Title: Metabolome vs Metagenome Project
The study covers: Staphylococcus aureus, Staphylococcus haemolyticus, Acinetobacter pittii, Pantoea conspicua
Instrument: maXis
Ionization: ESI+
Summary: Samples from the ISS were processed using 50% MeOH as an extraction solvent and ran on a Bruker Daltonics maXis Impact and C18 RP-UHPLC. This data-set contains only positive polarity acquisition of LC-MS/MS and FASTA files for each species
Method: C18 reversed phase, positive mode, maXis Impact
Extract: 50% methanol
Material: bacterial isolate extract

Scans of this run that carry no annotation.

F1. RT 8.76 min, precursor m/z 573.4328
- 100.0228;1
- 113.0884;1
- 136.0619;1
- 157.0832;1
- 164.9351;2
- 184.9818;1
- 207.7566;1
- 217.1587;1
- 293.2018;1
- 298.1914;1
- 300.9129;1
- 302.1453;1
- 316.2313;1
- 317.2891;1
- 325.2132;1
- 325.2741;2
- 327.2311;2
- 349.2410;1
- 379.2682;2
- 405.8905;1
- 446.1303;1
- 461.2973;1
- 508.3866;1
- 546.9112;2
- 565.8354;1
- 571.3938;1
- 571.5396;1
- 573.4346;100

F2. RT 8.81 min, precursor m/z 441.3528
- 100.0723;14
- 101.0689;15
- 107.0508;9
- 129.9656;10
- 130.9988;8
- 136.0638;9
- 149.1310;8
- 149.8285;9
- 167.1144;12
- 172.1215;8
- 179.1102;10
- 184.8907;9
- 184.9786;9
- 191.0296;9
- 191.1093;10
- 200.8714;8
- 213.0908;8
- 222.1223;8
- 225.1069;9
- 243.0511;9
- 267.1333;8
- 276.0836;8
- 315.1920;8
- 315.8099;10
- 372.2731;8
- 383.1329;8
- 407.2884;8
- 441.3531;100

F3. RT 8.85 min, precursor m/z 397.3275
- 80.0188;12
- 80.0900;13
- 84.0427;11
- 95.0809;10
- 96.9196;10
- 99.0409;11
- 111.0762;13
- 130.9374;11
- 140.0697;18
- 150.0841;10
- 163.0774;11
- 188.9198;10
- 205.0800;13
- 215.0920;10
- 223.0744;11
- 223.1071;10
- 240.0728;10
- 268.0699;11
- 296.2947;12
- 311.1955;10
- 317.1149;11
- 332.2189;10
- 355.1533;10
- 358.2018;11
- 377.1989;11
- 379.3181;21
- 380.3159;16
- 397.3270;100

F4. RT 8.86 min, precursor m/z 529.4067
- 90.9742;5
- 134.9832;5
- 142.9454;5
- 145.9054;6
- 148.0527;5
- 180.1041;6
- 182.8974;5
- 200.9265;5
- 274.1221;5
- 278.9020;5
- 315.1147;6
- 329.2474;5
- 335.1714;6
- 342.2507;5
- 343.2146;6
- 344.2285;5
- 357.2396;5
- 381.2834;5
- 396.4417;5
- 429.2699;6
- 436.3668;5
- 453.3657;5
- 483.2674;6
- 500.1720;5
- 506.3708;6
- 527.3581;6
- 527.4217;6
- 529.4067;100

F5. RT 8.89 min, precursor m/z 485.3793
- 90.9780;4
- 131.0809;4
- 146.0232;4
- 162.0980;4
- 163.0029;4
- 168.0643;3
- 175.0736;4
- 196.1245;4
- 201.0549;4
- 215.1418;4
- 228.2378;3
- 232.0316;4
- 235.0787;3
- 242.9152;4
- 260.1714;4
- 284.2929;4
- 315.0055;4
- 320.2951;4
- 321.1353;4
- 344.8412;4
- 383.2931;4
- 419.2508;4
- 421.3333;4
- 424.3051;4
- 442.3171;4
- 463.2415;4
- 467.3194;3
- 485.3789;100

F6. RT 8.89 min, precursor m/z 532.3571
- 89.0574;16
- 145.9079;11
- 153.0629;9
- 174.0466;12
- 188.0304;9
- 188.0795;10
- 214.1138;9
- 222.9649;11
- 266.1771;13
- 318.1534;11
- 333.1947;12
- 348.0084;9
- 349.2852;10
- 365.0901;10
- 373.2332;9
- 374.2285;11
- 401.7196;11
- 413.3574;12
- 417.2262;16
- 421.2477;9
- 468.4374;10
- 488.1262;9
- 504.2530;9
- 517.2952;12
- 529.4122;9
- 530.4089;17
- 530.4993;10
- 532.3507;100

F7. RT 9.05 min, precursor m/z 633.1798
- 81.0737;10
- 85.1036;15
- 103.9099;10
- 184.9001;9
- 235.0200;10
- 244.1524;9
- 264.8739;11
- 269.0025;15
- 269.9909;9
- 286.9239;10
- 287.0225;17
- 288.1644;10
- 294.2060;11
- 314.2309;11
- 321.2448;11
- 323.2777;10
- 329.2600;40
- 330.2581;17
- 345.3011;11
- 356.0847;9
- 358.0844;23
- 358.1143;10
- 359.0390;10
- 439.3821;9
- 575.1737;10
- 630.0906;11
- 631.4559;12
- 633.1808;100

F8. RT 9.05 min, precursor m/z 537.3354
- 82.9460;7
- 98.9904;5
- 102.0920;4
- 109.1074;5
- 149.0680;4
- 155.0444;5
- 174.0551;4
- 208.9019;5
- 237.1613;5
- 256.2747;7
- 271.8855;5
- 283.2826;6
- 283.2939;4
- 284.3080;4
- 311.3075;6
- 316.1756;5
- 324.2363;4
- 327.1747;4
- 355.2909;4
- 371.1782;6
- 437.4520;5
- 444.9598;4
- 493.3480;6
- 518.3834;5
- 534.3232;4
- 535.3491;13
- 535.4382;6
- 537.3358;100

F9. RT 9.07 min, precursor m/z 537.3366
- 123.1227;11
- 152.0610;11
- 165.1676;9
- 184.9015;17
- 185.0987;10
- 207.1422;8
- 208.9027;9
- 244.8546;9
- 250.2377;9
- 256.2738;20
- 287.1326;9
- 293.2110;10
- 311.3033;12
- 311.3337;9
- 312.2991;9
- 314.0334;12
- 345.2122;10
- 377.3372;10
- 394.1487;10
- 394.2079;9
- 419.2872;9
- 456.1288;10
- 473.1920;8
- 483.1685;8
- 513.3622;10
- 534.2861;9
- 535.3456;13
- 537.3358;100

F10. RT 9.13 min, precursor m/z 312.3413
- 88.0798;4
- 98.1083;4
- 102.0952;16
- 102.1202;5
- 104.8747;6
- 105.0396;6
- 107.0623;4
- 109.0707;3
- 110.0991;3
- 113.0727;4
- 116.1119;4
- 124.9471;4
- 130.1362;5
- 155.0517;3
- 172.1771;6
- 181.1711;5
- 184.1534;4
- 186.2175;5
- 200.2135;3
- 256.2752;4
- 268.2809;4
- 268.3080;5
- 270.3144;4
- 279.8461;4
- 296.9300;4
- 299.0748;4
- 302.2012;4
- 312.3406;100

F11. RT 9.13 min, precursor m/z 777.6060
- 124.0864;5
- 151.1554;5
- 172.0988;5
- 174.0499;4
- 217.0607;5
- 221.1568;5
- 322.2456;4
- 325.2395;4
- 330.9034;5
- 345.7298;5
- 346.8040;5
- 358.1821;5
- 395.0335;5
- 409.7921;5
- 410.8633;4
- 438.3131;4
- 471.1533;4
- 545.3856;5
- 559.3176;5
- 619.2296;5
- 694.4771;5
- 700.0045;5
- 711.3002;4
- 728.5339;5
- 747.0168;7
- 775.5043;5
- 776.0416;5
- 777.6061;100

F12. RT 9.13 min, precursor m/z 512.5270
- 88.0807;8
- 89.0792;5
- 97.1027;5
- 99.0854;5
- 102.0948;6
- 105.0743;7
- 139.1208;5
- 184.9099;5
- 189.1042;5
- 228.2410;7
- 238.0193;5
- 249.1352;5
- 256.2759;100
- 257.2791;8
- 258.2815;5
- 274.2923;8
- 283.2769;47
- 284.2812;10
- 300.2759;5
- 308.3001;5
- 311.3033;9
- 327.2405;12
- 345.2555;9
- 379.3095;5
- 449.8164;5
- 471.3605;6
- 510.3591;5
- 512.5252;39

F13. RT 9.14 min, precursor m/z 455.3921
- 101.1142;7
- 115.0536;11
- 139.1184;9
- 140.0791;8
- 168.0725;9
- 175.0453;7
- 184.8975;8
- 196.1535;7
- 221.1420;8
- 225.0914;10
- 230.1149;8
- 239.1493;10
- 242.8496;9
- 248.1134;8
- 254.0796;7
- 257.1053;10
- 261.1181;9
- 266.0886;7
- 288.9885;7
- 314.1816;7
- 329.2444;10
- 342.2529;8
- 349.2502;8
- 351.2332;8
- 363.0861;8
- 365.2979;8
- 383.3390;7
- 455.3925;100

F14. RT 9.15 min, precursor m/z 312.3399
- 100.0752;7
- 102.0955;28
- 107.0933;11
- 109.1063;11
- 112.0454;9
- 116.1148;8
- 133.0817;14
- 137.1393;9
- 143.1306;7
- 148.0986;7
- 149.0703;8
- 169.1074;8
- 173.0650;8
- 197.1402;9
- 213.1535;9
- 226.0705;9
- 232.9520;9
- 235.1539;10
- 241.1639;10
- 253.0347;9
- 256.2705;17
- 282.1919;9
- 293.0986;8
- 297.0594;9
- 298.0632;21
- 299.0635;14
- 310.3193;12
- 312.3394;100

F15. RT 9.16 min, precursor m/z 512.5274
- 88.0779;8
- 102.0969;8
- 110.0677;7
- 140.0860;8
- 161.1025;9
- 163.1274;8
- 184.0887;8
- 214.0862;8
- 221.0768;10
- 228.2457;12
- 229.1687;8
- 237.0356;8
- 239.0538;10
- 242.2765;8
- 256.2761;100
- 257.2773;29
- 274.2834;29
- 274.3328;8
- 283.2766;88
- 284.2815;22
- 287.0651;9
- 343.2365;8
- 362.7676;9
- 423.2081;8
- 497.8691;8
- 510.3082;8
- 510.8563;8
- 512.5286;95

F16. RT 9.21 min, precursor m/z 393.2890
- 97.0939;6
- 102.0548;6
- 106.0617;5
- 121.0253;6
- 135.1144;6
- 136.0542;5
- 143.0043;5
- 149.0210;100
- 150.0247;17
- 151.0276;5
- 166.0592;6
- 167.0289;5
- 184.8820;6
- 184.9723;5
- 185.1129;6
- 191.1742;6
- 198.9926;6
- 281.1620;18
- 291.2198;6
- 301.1201;5
- 301.2098;5
- 346.2603;5
- 349.2293;8
- 349.2741;5
- 362.1560;6
- 375.3290;5
- 391.2741;6
- 393.2873;26

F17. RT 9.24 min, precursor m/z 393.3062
- 118.9730;5
- 121.0359;12
- 121.1009;6
- 149.0270;100
- 150.0321;20
- 155.0949;6
- 167.0404;5
- 173.1001;6
- 179.9752;7
- 184.8935;9
- 197.9626;6
- 220.0972;5
- 237.1126;5
- 249.1040;5
- 255.7556;9
- 259.0630;5
- 271.0797;7
- 290.2568;6
- 328.1743;5
- 345.2225;6
- 348.2171;6
- 349.1897;6
- 349.2500;6
- 364.1993;6
- 379.3273;8
- 391.2328;6
- 391.2888;9
- 393.3059;7

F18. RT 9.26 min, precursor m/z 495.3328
- 116.0557;7
- 126.0607;8
- 158.9716;7
- 162.9194;6
- 184.9034;7
- 187.0437;7
- 192.0468;8
- 200.8765;8
- 212.2586;6
- 229.1007;8
- 233.1080;8
- 233.1900;8
- 233.2264;7
- 236.1745;8
- 240.9276;8
- 270.3344;6
- 285.8557;7
- 310.1933;8
- 320.3127;7
- 331.8428;6
- 378.1361;7
- 391.3546;6
- 393.6587;8
- 400.8024;6
- 448.8382;9
- 492.3558;8
- 493.3343;16
- 495.3308;100

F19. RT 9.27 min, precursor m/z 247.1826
- 63.9604;7
- 103.0623;10
- 107.0681;15
- 124.0947;100
- 125.0983;13
- 126.0964;10
- 148.0995;36
- 149.0811;5
- 152.0637;6
- 163.1161;7
- 165.1210;9
- 166.1253;6
- 172.0888;9
- 173.1178;7
- 173.1466;9
- 175.9042;8
- 177.1721;5
- 178.0384;7
- 206.1514;6
- 207.1631;7
- 232.1378;6
- 243.1947;7

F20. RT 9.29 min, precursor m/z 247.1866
- 83.0688;13
- 97.8793;8
- 100.0489;7
- 107.0698;18
- 119.0949;12
- 124.0972;100
- 125.0981;11
- 125.8351;5
- 126.0314;5
- 126.1051;5
- 136.0822;6
- 137.0277;9
- 148.1005;36
- 149.1677;5
- 159.0933;8
- 163.1153;8
- 165.1264;17
- 166.1097;13
- 172.1151;7
- 188.1004;6
- 189.1314;9
- 205.1854;9
- 228.2476;8
- 245.2024;9
- 247.1831;7

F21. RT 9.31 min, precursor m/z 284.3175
- 79.0606;10
- 83.0952;12
- 84.0865;11
- 85.0878;12
- 98.1017;22
- 107.0613;10
- 107.0922;9
- 109.1102;14
- 112.1215;14
- 132.0968;9
- 134.1076;12
- 137.1016;9
- 147.1345;11
- 149.1476;9
- 167.1534;10
- 169.0014;9
- 171.0960;9
- 172.0256;10
- 186.1958;10
- 198.1196;9
- 225.1481;9
- 239.1347;9
- 240.2458;10
- 242.2715;9
- 266.2552;10
- 266.3040;22
- 267.3057;14
- 284.3161;100

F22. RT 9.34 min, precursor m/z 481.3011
- 67.0085;11
- 118.0677;10
- 123.0617;11
- 137.0983;7
- 138.9082;8
- 174.0163;8
- 178.9601;10
- 184.8960;14
- 190.1148;10
- 194.0353;10
- 201.1694;10
- 203.0771;8
- 217.0903;8
- 227.2142;8
- 237.1278;8
- 256.2614;7
- 266.0108;8
- 345.2526;10
- 347.2168;8
- 366.8644;9
- 429.9823;8
- 439.3073;8
- 453.2284;7
- 468.2094;10
- 478.3161;9
- 478.3770;9
- 479.3297;8
- 481.3012;100

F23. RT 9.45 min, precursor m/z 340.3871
- 79.0631;4
- 83.0579;5
- 87.8634;6
- 88.0816;19
- 93.0782;4
- 95.0545;5
- 95.0874;4
- 98.0825;4
- 105.0417;4
- 110.1117;5
- 121.1097;4
- 127.0676;5
- 137.1122;4
- 158.9837;4
- 163.1288;4
- 183.1368;4
- 184.9042;4
- 203.1242;4
- 268.0287;5
- 270.0830;4
- 284.3211;6
- 296.1666;4
- 296.3115;4
- 301.1700;4
- 323.2617;5
- 338.2285;5
- 338.3695;9
- 340.3847;100

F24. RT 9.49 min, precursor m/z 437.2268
- 90.9825;15
- 106.0774;15
- 109.1087;17
- 165.1226;18
- 177.1674;15
- 196.0434;18
- 202.2376;20
- 203.0753;15
- 204.1333;16
- 205.1087;16
- 214.0153;16
- 214.2646;15
- 217.1238;16
- 230.0111;15
- 230.1800;21
- 231.1069;16
- 243.1459;18
- 287.0545;20
- 299.1877;17
- 301.1578;15
- 316.1575;16
- 329.1587;16
- 339.1923;17
- 391.3756;15
- 400.9272;19
- 434.3565;15
- 435.2519;21
- 437.2235;100

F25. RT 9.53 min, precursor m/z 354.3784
- 88.0791;6
- 95.0878;8
- 100.0742;4
- 102.0896;4
- 130.1267;5
- 134.1048;4
- 163.1456;5
- 170.1587;4
- 187.1161;4
- 205.2034;4
- 211.9790;5
- 212.0717;4
- 228.2598;4
- 234.1450;4
- 242.2602;5
- 247.2421;4
- 256.2691;4
- 264.2093;4
- 266.9662;4
- 284.3004;55
- 285.1901;4
- 285.2978;11
- 287.8248;4
- 304.2098;4
- 313.3178;4
- 313.3392;4
- 339.2341;8
- 354.3772;100

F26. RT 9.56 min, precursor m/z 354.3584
- 97.0216;9
- 119.0629;10
- 135.1118;10
- 153.0567;9
- 158.9559;20
- 172.0801;11
- 177.1189;9
- 186.2172;8
- 187.1461;9
- 199.1038;10
- 199.1936;8
- 199.9799;8
- 217.0736;8
- 219.1580;8
- 223.8354;8
- 229.0312;8
- 230.1330;11
- 254.0760;9
- 265.0995;10
- 284.2832;77
- 285.2835;17
- 295.1217;9
- 310.3270;9
- 323.0953;11
- 331.2103;8
- 339.2465;9
- 341.1825;8
- 354.3600;100

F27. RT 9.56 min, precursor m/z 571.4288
- 88.0722;7
- 90.9725;4
- 109.0967;5
- 121.0560;5
- 124.0842;5
- 140.0808;4
- 147.0737;5
- 149.1252;5
- 154.0692;4
- 160.8235;5
- 182.8848;5
- 184.8792;5
- 185.8783;5
- 187.0727;5
- 219.8649;5
- 220.0477;5
- 284.3284;5
- 291.0074;5
- 299.3095;5
- 315.1833;5
- 406.2423;5
- 437.1678;5
- 483.2438;5
- 487.0268;5
- 513.1097;5
- 568.5414;8
- 569.0273;5
- 571.4296;100

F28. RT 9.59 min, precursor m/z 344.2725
- 71.9148;9
- 105.0282;11
- 118.0318;9
- 123.1483;10
- 140.0630;9
- 140.0959;8
- 162.8499;8
- 171.1182;11
- 184.9640;8
- 201.1092;9
- 237.1493;8
- 246.1613;8
- 255.2158;8
- 256.2190;8
- 259.1644;9
- 259.8336;7
- 276.2573;7
- 283.1958;7
- 298.1508;8
- 301.1082;8
- 305.1281;8
- 315.1116;9
- 326.2209;8
- 326.2963;7
- 328.2416;11
- 329.2542;12
- 342.2375;13
- 344.2715;100

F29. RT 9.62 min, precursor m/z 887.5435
- 100.0809;3
- 117.0862;4
- 118.0917;4
- 127.0342;3
- 161.1170;4
- 171.0924;4
- 191.0288;5
- 201.0677;5
- 218.1452;3
- 246.1334;3
- 280.1455;3
- 299.2451;5
- 331.6502;4
- 524.4456;5
- 562.0200;4
- 645.3167;13
- 645.4701;4
- 646.3273;8
- 648.7570;4
- 651.4535;4
- 657.4492;3
- 814.3047;4
- 856.6137;5
- 872.4241;4
- 882.5723;3
- 885.5024;9
- 885.9577;3
- 887.5368;100

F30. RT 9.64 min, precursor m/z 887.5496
- 137.1066;8
- 141.1584;5
- 158.9589;5
- 175.1172;8
- 215.1198;6
- 234.9854;6
- 258.1721;5
- 299.2408;10
- 331.1588;6
- 339.1468;7
- 380.2476;5
- 452.7664;5
- 523.4741;10
- 525.4864;5
- 610.2604;5
- 643.5204;6
- 645.1705;6
- 645.3327;11
- 645.3877;7
- 654.3015;5
- 661.2941;6
- 677.2904;6
- 816.5293;7
- 819.9468;6
- 833.5217;5
- 885.4813;7
- 886.0163;11
- 887.5504;100
